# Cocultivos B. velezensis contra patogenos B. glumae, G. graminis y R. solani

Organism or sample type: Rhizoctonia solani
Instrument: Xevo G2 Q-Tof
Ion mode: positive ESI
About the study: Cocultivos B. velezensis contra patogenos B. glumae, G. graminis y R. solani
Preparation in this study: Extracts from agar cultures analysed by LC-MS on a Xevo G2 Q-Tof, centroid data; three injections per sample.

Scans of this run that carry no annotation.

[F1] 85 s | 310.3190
#m/z	Relative
72.9397	4.6
132.0843	5.2
134.0668	3.6
156.0649	3.6
192.8774	3.9
209.8804	100.0
210.8814	28.8
211.8783	4.2
227.8920	25.9
245.8996	5.2

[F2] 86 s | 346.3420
#m/z	Relative
258.9030	28.4
276.9153	30.0
280.3078	33.5
282.3230	50.4
292.3044	87.1
293.3047	22.1
298.3168	75.6
299.3258	11.9
310.3149	100.0
311.3246	14.6

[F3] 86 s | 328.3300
#m/z	Relative
109.9708	7.5
192.8755	15.6
198.9329	18.9
209.8774	100.0
210.8815	11.2
216.9487	8.8
227.8916	31.8
245.9016	6.2
249.8211	11.3
310.3203	9.6

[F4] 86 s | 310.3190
#m/z	Relative
79.0557	8.3
167.0851	5.5
192.8792	6.3
198.9427	6.6
209.8778	100.0
210.8815	21.5
211.8738	6.3
227.8874	30.7
250.8960	7.5
310.3178	5.1

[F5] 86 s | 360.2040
#m/z	Relative
77.0422	10.8
79.0586	10.2
95.0913	12.0
103.0583	73.5
107.0526	10.9
131.0528	17.5
168.0853	44.8
170.0993	16.7
212.1496	100.0
360.2085	22.3

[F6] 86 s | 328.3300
#m/z	Relative
91.0574	6.7
144.0827	9.5
198.9348	10.6
209.8799	100.0
211.8763	8.8
227.8911	30.0
228.8908	8.9
229.8833	5.5
245.9002	5.3
255.0969	7.1

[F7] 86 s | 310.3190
#m/z	Relative
77.0420	6.5
84.0480	7.0
118.0665	6.0
183.0602	6.0
209.8792	100.0
210.8835	27.0
227.8924	34.4
228.8869	5.8
250.9036	6.4
268.9224	7.0

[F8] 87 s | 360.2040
#m/z	Relative
77.0395	10.9
79.0579	17.7
103.0574	79.2
107.0516	20.5
168.0840	47.9
169.0892	21.6
182.1028	10.1
212.1513	100.0
258.9056	10.1
360.2018	33.4

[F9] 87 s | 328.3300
#m/z	Relative
93.0706	6.7
99.9630	9.5
115.0058	5.9
144.0854	4.9
180.9176	4.7
198.9369	19.4
209.8796	100.0
210.8816	8.0
227.8893	33.2
253.0006	6.4

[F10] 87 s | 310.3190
#m/z	Relative
94.0677	4.1
138.0990	4.6
166.1752	4.1
198.9447	4.1
209.8796	100.0
210.8822	21.7
211.8859	5.4
212.8845	4.2
227.8904	27.4
268.9167	4.2

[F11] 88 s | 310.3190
#m/z	Relative
93.0756	5.5
100.1179	7.0
117.0606	6.2
209.8789	100.0
210.8823	18.2
211.8757	12.9
227.8898	24.1
229.8915	4.4
250.9083	9.6
266.0114	4.1

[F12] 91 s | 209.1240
#m/z	Relative
72.0470	16.8
78.9887	19.8
86.0968	8.6
91.0500	8.9
95.0556	35.2
107.0537	100.0
120.9571	24.8
122.9536	11.6
135.0831	18.7
138.9735	13.9

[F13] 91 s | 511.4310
#m/z	Relative
100.1169	13.3
170.1593	100.0
171.1593	9.2
182.1599	23.8
198.1549	49.3
199.1571	7.7
209.1689	7.9
210.1559	36.9
211.1584	5.4
314.2868	5.7

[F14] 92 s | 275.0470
#m/z	Relative
91.0557	16.3
128.0682	29.2
129.0715	65.3
130.0703	41.0
133.9137	32.4
133.9282	18.8
156.0835	100.0
166.0697	16.9
168.0874	16.2
184.0798	37.4

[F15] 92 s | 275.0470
#m/z	Relative
115.0563	41.1
128.0644	71.3
129.0747	79.6
130.0759	45.0
132.9089	51.0
133.9182	55.7
149.9106	43.7
150.9180	28.9
156.0854	100.0
184.0829	90.3

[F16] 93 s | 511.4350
#m/z	Relative
100.1160	10.7
111.0494	7.6
170.1601	100.0
182.1623	8.0
198.1557	64.2
199.1562	8.7
209.1709	11.3
210.1516	26.2
297.2572	10.3
314.2910	11.5

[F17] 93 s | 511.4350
#m/z	Relative
88.1160	9.1
100.1178	14.4
170.1576	100.0
182.1593	26.9
197.1663	15.5
198.1541	36.2
200.1479	5.9
209.1694	14.4
210.1573	22.6
314.2897	5.4

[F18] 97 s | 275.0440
#m/z	Relative
88.0247	43.4
116.0581	42.5
129.0724	64.2
130.0701	66.6
132.9053	100.0
133.9160	63.1
149.9101	70.1
150.9186	46.1
156.0845	47.9
184.0814	88.6

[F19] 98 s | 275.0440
#m/z	Relative
128.0672	46.0
129.0768	44.6
130.0703	40.5
132.9084	68.1
133.9159	100.0
149.9107	94.0
150.9146	30.6
151.9267	50.2
156.0858	51.3
184.0836	55.9

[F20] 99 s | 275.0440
#m/z	Relative
83.0506	39.0
128.0629	26.0
129.0742	17.7
132.9057	100.0
133.9153	74.8
149.9136	32.8
150.9211	16.1
167.9191	25.0
168.9303	22.2
184.0795	48.5

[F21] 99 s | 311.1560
#m/z	Relative
164.9308	12.6
167.0671	31.6
181.1573	13.1
209.8792	100.0
210.8789	83.0
211.8752	20.3
212.8862	11.1
227.8873	50.8
228.8908	18.4
246.9022	10.8

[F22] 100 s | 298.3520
#m/z	Relative
71.0912	3.8
85.1077	3.9
94.0374	4.0
118.0649	3.9
148.0773	5.0
158.1934	34.9
159.1972	4.1
186.2270	39.2
187.2297	11.6
298.3555	100.0

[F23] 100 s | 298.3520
#m/z	Relative
107.0513	5.9
122.0759	2.4
136.0373	3.0
158.1966	34.8
159.1995	3.4
184.2101	5.4
186.2282	30.6
187.2327	2.6
198.9331	2.8
298.3539	100.0

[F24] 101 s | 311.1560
#m/z	Relative
140.0506	6.3
167.0645	31.5
185.0768	7.0
209.8807	100.0
210.8819	55.7
211.8821	33.7
227.8895	22.4
228.8907	13.7
298.6920	9.1
311.1514	22.4

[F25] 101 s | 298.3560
#m/z	Relative
86.0987	2.9
106.0752	3.2
107.0490	6.6
126.0964	4.0
144.0841	3.7
145.1068	3.1
158.1946	36.8
186.2273	35.3
187.2336	5.0
298.3542	100.0

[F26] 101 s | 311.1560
#m/z	Relative
159.1055	21.8
167.0723	32.2
209.8795	99.6
210.8663	34.2
210.8808	100.0
211.8797	59.9
227.8890	78.5
228.8961	30.1
251.1420	17.2
253.9038	21.1

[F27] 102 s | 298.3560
#m/z	Relative
112.0808	6.3
119.0646	7.7
121.1083	6.5
158.1951	65.5
168.1130	6.0
186.2259	44.6
187.2324	9.8
219.1628	5.5
280.1891	15.2
298.3541	100.0

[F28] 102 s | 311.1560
#m/z	Relative
167.0654	15.3
209.8803	98.5
210.8831	100.0
211.8778	57.3
215.0501	17.7
221.0923	14.9
227.8906	44.1
228.8911	45.8
245.8986	17.0
311.1584	18.0

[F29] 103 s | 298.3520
#m/z	Relative
93.0756	13.4
97.0307	7.3
122.0843	7.0
151.0346	8.5
154.0712	7.3
156.1739	16.5
158.1962	26.2
161.0733	9.0
186.2263	37.1
298.3530	100.0

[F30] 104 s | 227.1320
#m/z	Relative
115.0579	59.0
128.0643	10.5
142.0714	6.7
153.0778	7.1
165.0607	6.7
167.0641	7.2
168.0735	25.2
182.0903	23.0
183.0951	100.0
184.0981	11.3

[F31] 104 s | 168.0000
#m/z	Relative
80.0526	15.1
92.0524	12.3
108.0063	11.3
109.0140	33.6
110.0186	9.8
124.0270	25.9
135.0180	100.0
136.0175	15.1
136.0290	14.4
167.9990	16.2

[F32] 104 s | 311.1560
#m/z	Relative
167.0683	13.6
192.8678	14.5
209.8786	100.0
210.8779	51.0
210.8896	29.7
210.8985	24.9
211.8790	65.9
227.8906	78.0
228.8944	19.6
270.9151	13.2

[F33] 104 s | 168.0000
#m/z	Relative
77.0413	7.3
80.0536	16.7
92.0533	8.5
108.0072	21.8
109.0137	31.1
110.0203	8.2
124.0265	18.2
135.0182	100.0
136.0244	30.4
167.9987	15.8

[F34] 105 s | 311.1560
#m/z	Relative
71.9354	13.8
72.0855	13.0
182.9429	11.2
191.9138	8.0
198.9337	20.0
209.8785	100.0
210.8849	67.8
211.8755	31.7
227.8885	45.4
228.8909	14.4

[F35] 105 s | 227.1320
#m/z	Relative
99.0297	7.4
115.0579	36.1
128.0659	14.0
132.0134	6.1
155.0742	11.4
168.0739	9.4
170.0843	8.3
182.0884	9.2
183.0963	100.0
184.0949	12.8

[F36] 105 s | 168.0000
#m/z	Relative
77.0424	8.4
80.0525	7.4
90.0362	6.9
108.0067	17.5
109.0145	33.6
110.0221	7.6
124.0249	18.6
135.0182	100.0
136.0250	27.7
167.9989	19.2

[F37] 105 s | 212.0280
#m/z	Relative
92.0526	13.3
108.0065	12.3
109.0154	14.8
110.0219	6.3
122.0115	6.8
124.0260	19.3
135.0178	69.1
136.0255	39.4
165.9832	19.5
167.9987	100.0

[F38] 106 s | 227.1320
#m/z	Relative
100.9540	14.4
113.9801	11.2
115.0610	51.0
116.0662	10.4
138.9684	10.8
140.0546	15.0
168.0642	18.2
182.0941	15.4
183.0972	100.0
227.1329	21.8

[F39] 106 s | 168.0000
#m/z	Relative
92.0536	3.2
108.0065	16.3
109.0151	30.3
110.0214	7.1
124.0253	16.4
134.0095	4.1
135.0179	100.0
136.0244	34.2
167.9977	13.3

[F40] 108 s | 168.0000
#m/z	Relative
90.0366	4.1
91.0456	3.2
108.0068	15.0
109.0149	25.0
110.0217	6.4
124.0262	17.9
134.0105	6.2
135.0179	100.0
136.0249	31.8
167.9989	11.6

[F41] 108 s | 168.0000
#m/z	Relative
77.0430	10.4
80.0539	7.8
92.0526	6.9
108.0078	14.7
109.0132	37.9
110.0217	9.9
124.0257	14.6
135.0180	100.0
136.0251	32.9
167.9987	15.0

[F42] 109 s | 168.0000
#m/z	Relative
108.0067	32.8
109.0143	35.0
110.0219	14.2
124.0262	29.8
134.0079	8.6
135.0169	100.0
136.0249	46.0
137.0102	3.9
137.0206	4.2
167.9989	12.9

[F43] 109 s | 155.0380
#m/z	Relative
65.0400	18.6
71.0156	23.2
71.0379	13.1
72.9378	6.0
81.0376	4.6
89.0423	6.5
111.0497	100.0
128.0726	7.3
129.0762	5.6
155.0401	10.0

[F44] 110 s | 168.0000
#m/z	Relative
71.9292	11.8
80.0533	35.1
88.9879	10.8
108.0081	22.1
109.0146	26.8
110.0165	12.5
134.0699	13.2
135.0175	100.0
136.0323	28.9
167.9987	24.6

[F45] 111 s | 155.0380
#m/z	Relative
66.0486	3.7
69.0016	16.4
71.0142	36.7
72.0209	4.0
72.9379	8.2
91.0596	6.5
111.0475	100.0
112.0491	8.2
127.0419	3.5
141.0938	4.6

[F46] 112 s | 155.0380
#m/z	Relative
91.0246	4.9
110.0399	8.8
111.0488	100.0
112.0520	14.7
116.0513	8.8
127.0404	4.3
127.0548	4.5
128.0516	5.1
129.0751	4.3
155.0401	84.7

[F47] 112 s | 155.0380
#m/z	Relative
65.0417	5.9
68.9982	11.2
71.0170	16.3
81.0359	5.9
89.0419	8.8
109.0302	6.9
111.0486	100.0
112.0509	8.7
128.0687	13.4
155.0382	21.4

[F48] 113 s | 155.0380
#m/z	Relative
102.9533	6.8
110.0446	15.1
111.0490	100.0
112.0524	26.6
114.9988	8.2
115.0597	16.1
116.0304	5.1
118.0708	21.1
143.0779	5.9
155.0372	10.0

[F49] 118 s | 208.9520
#m/z	Relative
78.9819	25.2
91.0570	67.4
96.9612	100.0
104.9630	19.1
115.0567	38.2
119.0551	24.6
120.9475	31.1
151.0484	22.1
168.0003	16.8
185.0659	17.4

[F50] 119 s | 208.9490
#m/z	Relative
91.0580	100.0
96.9648	95.6
96.9817	21.4
119.0528	96.0
120.9566	59.1
127.0602	21.6
132.9093	28.4
152.0676	24.4
165.0721	24.6
167.0697	20.7

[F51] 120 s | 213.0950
#m/z	Relative
91.0576	100.0
92.0618	24.5
119.0535	49.0
120.0577	9.2
152.0723	12.8
165.0744	24.5
166.0827	7.3
167.0700	5.2
176.0677	9.7
181.0741	4.9

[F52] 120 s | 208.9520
#m/z	Relative
78.9866	34.3
91.0524	93.6
91.0602	21.6
96.9635	100.0
107.0507	37.3
119.0502	67.2
120.9584	36.1
138.9686	22.6
167.9884	26.2
176.0645	23.6

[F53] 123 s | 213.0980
#m/z	Relative
89.0406	11.7
91.0570	100.0
98.0735	18.2
119.0545	44.8
128.0680	12.1
140.0519	18.2
152.0643	20.3
165.0764	20.3
196.0952	22.5
198.0666	12.8

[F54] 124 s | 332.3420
#m/z	Relative
136.8586	10.0
167.9945	13.8
199.8381	6.6
206.9683	7.6
232.8427	14.8
240.2749	100.0
241.2762	19.2
258.9060	18.6
319.7259	6.9
332.3422	5.6

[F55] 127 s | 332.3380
#m/z	Relative
91.0577	100.0
92.0605	16.1
93.0726	6.0
107.0564	12.1
150.0711	11.5
166.0735	13.2
168.0000	5.7
240.2754	23.6
258.9002	23.6
276.9267	7.7

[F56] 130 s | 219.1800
#m/z	Relative
91.0577	32.0
105.0757	53.9
119.0887	63.3
120.9576	100.0
128.0548	27.1
133.1058	43.8
138.9684	39.8
145.1066	45.8
203.1491	66.4
219.1815	35.8

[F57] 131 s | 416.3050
#m/z	Relative
91.0584	3.2
203.1488	39.4
204.1520	4.5
219.1802	100.0
220.1834	13.9

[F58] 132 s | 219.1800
#m/z	Relative
91.0571	49.1
105.0719	48.2
117.0764	38.3
119.0878	35.2
120.9561	100.0
128.0561	29.3
133.1102	47.7
138.9667	47.5
145.1054	36.5
203.1469	35.7

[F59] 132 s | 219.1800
#m/z	Relative
105.0749	11.2
116.0647	10.2
119.0895	16.9
120.9563	100.0
130.0787	10.3
133.1052	10.5
138.9679	44.4
140.9628	10.4
145.1059	12.7
203.1494	23.3

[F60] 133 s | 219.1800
#m/z	Relative
119.0891	20.8
120.9567	100.0
122.9494	15.4
128.0541	20.0
138.9689	61.2
149.0241	11.6
156.9818	11.6
161.1020	9.9
203.1503	39.4
219.1834	10.6

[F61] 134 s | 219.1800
#m/z	Relative
65.0416	5.3
77.0430	10.8
91.0537	4.9
99.0250	4.4
120.9574	100.0
128.0507	9.6
133.1046	8.0
138.9678	59.2
143.0819	4.5
149.0292	6.0

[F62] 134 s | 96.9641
#m/z	Relative
61.0115	22.7
62.9680	8.2
80.9772	100.0
81.0886	7.3
94.0655	7.0

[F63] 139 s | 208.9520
#m/z	Relative
78.9893	37.0
96.9652	24.8
104.9641	25.6
120.9588	100.0
125.0499	12.7
138.9696	26.4
141.0634	10.8
144.0468	10.1
165.0723	10.9
166.9633	13.8

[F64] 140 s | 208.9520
#m/z	Relative
78.9883	13.5
96.9650	20.2
102.0393	9.0
104.9589	40.2
105.9653	11.6
120.9564	100.0
121.9568	10.1
132.9082	7.1
138.9682	50.3
167.0673	12.0

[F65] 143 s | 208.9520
#m/z	Relative
60.9924	11.0
78.9853	15.4
79.0596	15.7
94.0661	16.4
96.9656	26.7
104.9559	17.6
104.9650	41.1
120.9572	100.0
138.9687	68.7
139.9632	11.5

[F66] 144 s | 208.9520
#m/z	Relative
78.9918	6.1
96.9694	12.0
104.9630	11.1
107.0497	8.6
120.9573	100.0
121.9522	6.4
122.9511	7.3
122.9716	9.5
138.9686	37.6
169.0858	6.2

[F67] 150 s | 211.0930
#m/z	Relative
111.0466	9.8
115.0586	48.6
140.0535	44.5
142.0673	13.9
167.0644	28.2
168.0700	21.6
169.0797	100.0
192.0744	19.7
193.0799	70.8
194.0819	10.1

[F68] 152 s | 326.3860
#m/z	Relative
180.9255	14.9
184.2094	16.0
186.2285	74.4
187.2354	15.7
198.9327	60.6
209.8797	89.0
210.8803	9.0
226.9316	10.0
227.8913	35.8
326.3874	100.0

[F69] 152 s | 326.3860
#m/z	Relative
180.9257	2.9
186.2281	56.2
187.2298	6.9
198.9363	34.7
209.8772	37.2
210.8806	3.7
216.9445	3.2
227.8915	9.7
238.8966	2.7
326.3850	100.0

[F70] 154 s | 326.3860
#m/z	Relative
180.9173	3.1
180.9323	3.2
184.2081	2.6
186.2270	42.8
187.2323	9.5
198.9344	14.4
209.8777	25.9
227.8936	7.0
245.8998	4.4
326.3857	100.0

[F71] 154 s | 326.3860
#m/z	Relative
184.2097	3.5
186.2281	56.7
187.2315	3.2
198.9357	18.7
209.8792	25.3
216.9467	6.9
226.9310	4.8
227.8882	7.0
245.9004	5.4
326.3858	100.0

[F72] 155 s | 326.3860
#m/z	Relative
180.9310	5.5
184.2075	8.9
186.2272	69.7
187.2298	8.5
198.9348	24.8
209.8786	42.5
216.9460	8.1
227.8909	14.5
245.9025	6.0
326.3867	100.0

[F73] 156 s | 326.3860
#m/z	Relative
180.9256	20.6
186.2273	75.9
198.9373	62.0
200.9326	6.7
209.8793	100.0
210.8733	8.0
210.9086	7.3
216.9442	18.9
227.8899	40.4
326.3854	94.5

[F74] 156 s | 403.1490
#m/z	Relative
183.0328	15.3
211.0280	12.0
301.0775	6.0
315.0542	9.9
327.0895	7.8
330.0832	9.4
355.0865	10.2
358.0802	11.1
373.1007	100.0
374.1047	10.2

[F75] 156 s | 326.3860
#m/z	Relative
166.1336	8.4
186.2260	35.9
198.9353	49.0
198.9464	14.0
209.8803	57.9
210.8841	10.4
216.9473	11.7
227.8908	29.6
228.8924	8.8
326.3869	100.0

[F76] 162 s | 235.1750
#m/z	Relative
88.9679	28.3
104.9604	61.1
116.9554	11.6
120.9554	100.0
122.9712	18.3
131.9139	11.1
132.9079	18.6
138.9680	63.6
150.9712	37.3
166.9633	10.5

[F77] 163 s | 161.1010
#m/z	Relative
77.0418	53.6
91.0583	57.3
103.0580	57.9
105.0733	52.3
115.0596	41.7
117.0734	38.3
121.0687	37.8
131.0542	100.0
145.0693	41.2
146.0755	64.5

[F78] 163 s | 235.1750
#m/z	Relative
88.9667	23.5
91.0600	19.8
104.9630	94.7
120.9573	100.0
122.9737	17.1
132.9039	19.2
132.9607	21.2
138.9670	72.9
149.0246	15.1
150.9197	16.6

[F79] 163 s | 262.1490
#m/z	Relative
186.0947	14.0
187.1046	17.7
188.1093	3.8
203.1355	17.1
205.0800	4.3
232.1017	14.4
246.1191	100.0
247.1263	27.2
248.1297	4.1
262.1512	23.6

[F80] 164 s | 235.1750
#m/z	Relative
91.0585	25.7
104.9600	98.5
118.0722	14.3
120.9564	100.0
122.9559	11.1
122.9735	19.1
132.9074	14.3
138.9692	34.2
149.9099	14.1
150.9679	44.1

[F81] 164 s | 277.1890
#m/z	Relative
123.0476	12.6
129.0734	6.4
132.9088	7.5
163.0804	9.6
179.1119	100.0
180.1140	11.7
217.1687	8.8
219.1447	10.2
235.1762	93.0
236.1794	14.1

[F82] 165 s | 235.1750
#m/z	Relative
104.9617	100.0
106.0729	14.4
120.9585	94.1
121.0625	40.6
122.9766	26.1
132.9074	17.1
138.9686	68.6
150.9686	16.2
151.0587	20.7
166.9607	17.3

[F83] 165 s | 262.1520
#m/z	Relative
146.1005	4.5
186.0953	11.1
187.1032	16.0
202.1298	5.0
203.1365	14.8
232.1036	14.1
246.1194	100.0
247.1244	29.7
248.1285	3.8
262.1506	27.5

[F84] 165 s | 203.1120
#m/z	Relative
91.0584	47.6
105.0737	71.5
115.0583	71.8
127.0567	48.7
128.0643	61.9
131.0534	62.8
141.0730	100.0
145.0687	83.9
146.0755	82.5
161.0992	43.3

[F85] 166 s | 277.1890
#m/z	Relative
132.9083	13.3
133.9178	12.4
149.9120	9.9
163.0807	8.5
179.1115	95.4
180.1139	9.7
217.1659	9.3
219.1436	12.5
235.1750	100.0
236.1787	13.4

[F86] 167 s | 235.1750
#m/z	Relative
103.0587	9.9
104.9618	100.0
120.9576	60.8
123.0494	8.6
132.9127	20.5
133.9139	12.0
138.9683	43.2
149.9102	11.4
150.9709	10.1
192.8910	10.2

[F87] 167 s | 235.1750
#m/z	Relative
104.9631	100.0
105.9600	20.3
120.9583	91.6
122.9718	28.7
132.9087	22.7
132.9581	24.0
138.9677	72.1
150.9208	10.8
150.9670	27.6
167.0628	11.9

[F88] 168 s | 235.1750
#m/z	Relative
72.0463	10.4
91.0574	11.0
104.9621	69.6
120.9569	100.0
122.9737	11.7
138.9704	55.1
149.9076	13.2
150.9673	27.5
166.9663	10.4
178.9220	11.0

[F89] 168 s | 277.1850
#m/z	Relative
132.9079	75.5
133.9149	100.0
149.9105	59.9
150.9187	44.1
151.9273	25.1
167.9228	36.3
179.1097	68.8
180.9257	33.1
198.9352	25.6
235.1749	66.7

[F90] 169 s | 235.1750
#m/z	Relative
104.9628	64.0
120.9572	100.0
122.9734	18.3
132.0860	11.0
132.9084	24.4
138.9458	11.7
138.9686	46.3
150.9666	53.0
151.9644	13.1
166.9646	12.4

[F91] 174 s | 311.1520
#m/z	Relative
120.9572	17.7
180.9341	25.0
192.8754	12.5
209.8781	74.2
210.8808	100.0
211.8802	26.7
227.8907	17.3
227.9432	11.7
228.8902	27.6
311.1559	17.2

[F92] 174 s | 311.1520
#m/z	Relative
164.9305	10.1
182.9393	16.1
192.8793	16.1
209.8798	60.6
210.8827	100.0
210.9340	13.7
211.8719	19.8
227.8895	25.7
228.9036	11.0
229.8917	10.1

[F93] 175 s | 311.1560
#m/z	Relative
138.9693	49.7
192.8760	19.1
192.9410	30.2
198.9363	38.5
209.8797	100.0
210.8839	96.3
210.9342	77.8
211.8761	54.8
227.8903	55.6
311.1605	18.3

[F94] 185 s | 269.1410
#m/z	Relative
95.0502	6.7
97.9698	9.4
99.0525	11.2
117.0577	6.9
120.9565	100.0
138.9674	52.4
156.9788	11.4
180.9278	22.6
181.0881	7.9
224.0618	9.4

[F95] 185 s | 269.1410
#m/z	Relative
90.0014	5.8
120.9573	100.0
138.9552	24.2
138.9706	82.7
145.0840	29.3
150.9537	6.6
156.9859	10.1
164.9296	11.1
180.9253	10.8
198.9314	10.3

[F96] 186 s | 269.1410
#m/z	Relative
107.0511	3.5
115.9659	4.5
120.9570	100.0
127.0370	4.0
132.9074	10.8
138.9681	97.4
152.0695	4.2
156.9803	12.4
180.0853	4.9
254.1072	4.0

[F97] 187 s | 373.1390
#m/z	Relative
183.0351	12.1
211.0304	8.7
271.0680	9.5
297.0817	8.0
300.0654	7.5
315.0944	4.6
325.0746	5.7
328.0645	10.7
343.0879	100.0
344.0892	13.1

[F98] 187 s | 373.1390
#m/z	Relative
183.0336	14.2
211.0293	8.7
271.0674	7.7
297.0821	10.3
300.0702	11.5
315.0936	5.4
325.0788	4.9
328.0664	7.2
343.0886	100.0
344.0923	13.4

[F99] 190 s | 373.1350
#m/z	Relative
183.0339	12.7
211.0304	6.9
271.0652	11.7
297.0806	13.1
299.0586	4.1
300.0688	11.3
315.0941	6.4
328.0617	8.3
343.0876	100.0
344.0913	14.6

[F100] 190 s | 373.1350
#m/z	Relative
183.0331	11.6
211.0300	7.8
271.0681	10.2
297.0844	10.9
299.0594	4.0
300.0701	14.1
315.0905	5.4
328.0627	9.3
343.0890	100.0
344.0933	18.1

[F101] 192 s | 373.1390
#m/z	Relative
183.0341	13.5
271.0644	10.2
282.0567	9.2
297.0798	12.2
299.0596	10.4
300.0722	14.3
328.0709	5.6
343.0892	100.0
344.0934	10.2
358.1109	5.8

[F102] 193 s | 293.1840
#m/z	Relative
81.0346	12.6
83.0555	6.4
93.0725	17.9
95.0514	8.8
95.0878	5.7
111.0472	6.5
120.9572	59.0
138.9700	100.0
156.9769	13.6
163.0383	10.8

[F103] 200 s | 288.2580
#m/z	Relative
70.0684	23.5
71.0884	3.5
81.0742	5.6
88.0790	83.5
95.0896	10.2
106.0902	100.0
200.9371	3.8
227.2083	22.7
228.2076	3.4
270.2503	8.7

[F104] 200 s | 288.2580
#m/z	Relative
70.0689	23.8
81.0722	6.2
88.0798	66.7
95.0900	5.4
102.0166	8.8
106.0896	100.0
107.0904	3.7
200.9326	4.5
227.2073	28.8
270.2380	4.8

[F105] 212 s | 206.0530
#m/z	Relative
78.9887	15.4
91.0585	5.1
98.9560	5.5
104.9614	38.7
120.9572	100.0
122.9531	5.4
132.0496	9.9
133.0508	6.8
138.9716	46.0
139.9621	5.5

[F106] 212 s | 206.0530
#m/z	Relative
78.0043	6.5
78.9873	21.9
83.9441	6.6
100.0241	16.4
104.9612	30.3
120.9584	100.0
122.9666	5.1
132.0465	12.8
138.9677	57.1
148.9593	11.2

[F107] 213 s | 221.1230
#m/z	Relative
84.9478	6.9
91.0576	7.6
97.9709	3.6
116.0607	4.1
120.9574	100.0
121.9577	4.6
122.9536	10.7
127.0527	6.5
138.9688	40.4
140.9599	3.7

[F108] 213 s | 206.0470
#m/z	Relative
72.0500	4.6
78.0067	6.6
78.9900	24.8
104.9630	39.4
105.9564	3.9
120.9572	100.0
122.9757	14.5
138.9654	45.8
148.9471	6.2
156.9810	11.1

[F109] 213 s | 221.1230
#m/z	Relative
91.0608	6.3
97.9705	11.9
105.0714	4.5
117.0631	5.9
120.9565	83.2
122.9545	13.9
138.9671	100.0
139.9726	4.1
156.9773	12.6
209.8828	4.2

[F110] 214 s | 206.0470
#m/z	Relative
72.0506	9.6
78.9886	27.5
104.9637	18.9
120.9566	100.0
120.9657	22.6
121.0511	11.9
132.0170	13.1
132.0528	12.5
138.9694	29.0
190.0849	10.5

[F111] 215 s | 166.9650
#m/z	Relative
77.0421	11.3
96.9648	9.6
106.9980	15.8
108.0062	7.0
109.0127	27.9
124.0223	7.6
135.0176	100.0
136.0264	22.9
137.0150	12.1
153.0849	8.9

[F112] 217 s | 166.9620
#m/z	Relative
81.9897	12.6
83.9324	11.5
90.0386	13.3
96.9663	32.3
109.0178	29.2
124.0294	13.3
134.0072	17.5
135.0152	100.0
136.0061	16.6
136.0243	12.4

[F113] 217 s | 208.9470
#m/z	Relative
72.0493	6.8
78.9856	11.4
96.9641	28.5
98.0616	15.9
120.0517	8.6
120.9561	100.0
121.9581	8.3
138.9701	62.3
140.9655	20.0
148.0429	12.2

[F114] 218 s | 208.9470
#m/z	Relative
78.9869	28.9
98.9614	12.0
104.9640	17.0
107.0516	12.5
120.9560	100.0
122.9547	17.7
128.0527	11.4
138.9633	75.9
140.9674	20.6
146.0698	13.7

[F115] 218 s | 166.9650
#m/z	Relative
77.0384	7.5
78.9985	7.3
81.9911	49.9
94.0340	7.5
96.9535	10.0
96.9678	32.4
112.0454	20.6
124.0203	12.7
135.0162	100.0
136.0207	14.3

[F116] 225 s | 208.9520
#m/z	Relative
72.0443	8.8
78.9892	24.0
81.0071	7.9
97.0686	11.7
100.0237	6.8
104.9605	13.5
120.0487	7.4
120.9573	100.0
138.9675	36.4
146.0667	11.0

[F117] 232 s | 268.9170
#m/z	Relative
81.0355	11.2
96.9676	14.8
117.9612	12.3
120.9572	87.5
135.0184	28.7
138.9659	100.0
143.0862	13.0
180.9222	11.2
182.9475	11.2
198.9412	22.5

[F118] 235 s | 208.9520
#m/z	Relative
72.0462	13.3
78.0091	8.6
78.9876	38.6
96.9603	15.2
102.0443	17.7
104.9612	12.8
120.0559	13.6
120.9552	100.0
121.0440	9.1
138.9656	60.0
